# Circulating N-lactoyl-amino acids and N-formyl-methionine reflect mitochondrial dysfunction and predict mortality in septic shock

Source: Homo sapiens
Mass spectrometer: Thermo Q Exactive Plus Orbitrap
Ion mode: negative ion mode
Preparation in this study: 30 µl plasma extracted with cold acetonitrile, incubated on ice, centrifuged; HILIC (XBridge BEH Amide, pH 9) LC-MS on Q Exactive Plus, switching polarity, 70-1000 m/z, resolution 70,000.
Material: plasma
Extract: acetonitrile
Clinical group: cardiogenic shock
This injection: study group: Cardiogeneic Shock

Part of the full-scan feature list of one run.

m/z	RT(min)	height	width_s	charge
170.080	4.45	1.8e5	7	-
267.124	4.45	1.8e5	10	-
255.035	4.45	1.6e5	8	-
146.966	4.45	1.2e5	11	-
268.801	4.45	1.2e5	7	-
174.077	4.45	1.1e5	6	-
200.043	4.45	1.1e5	11	-
157.037	4.45	9.9e4	10	-
223.098	4.45	8.0e4	12	-
161.082	4.45	6.8e4	7	-
235.073	4.45	6.2e4	5	-
505.133	4.45	5.2e4	26	-
76.959	4.45	4.7e4	25	-
114.031	4.45	4.5e4	11	-
88.049	4.45	4.4e4	10	-
286.912	4.45	3.7e4	11	-
279.089	4.47	6.8e5	11	1
181.037	4.47	5.4e5	5	-
130.137	4.47	3.6e5	8	-
194.046	4.47	1.6e5	11	-
119.947	4.47	1.6e5	12	-
336.061	4.47	1.2e5	6	-
146.082	4.47	1.1e5	7	-
322.177	4.47	9.3e4	8	-
300.084	4.47	6.4e4	8	-
338.058	4.47	4.3e4	5	-
152.996	4.49	2.3e5	5	-
278.093	4.49	1.8e5	11	-
220.017	4.49	1.6e5	6	-
260.078	4.49	1.2e5	6	-
211.098	4.49	7.8e4	8	-
184.098	4.49	6.9e4	5	-
259.987	4.49	6.3e4	5	-
218.020	4.51	4.8e5	6	-
283.078	4.51	4.3e5	7	1
282.005	4.51	3.4e5	8	-
233.057	4.51	3.2e5	10	-
196.038	4.51	2.9e5	5	-
211.083	4.51	1.4e5	8	-
321.131	4.51	1.4e5	5	-
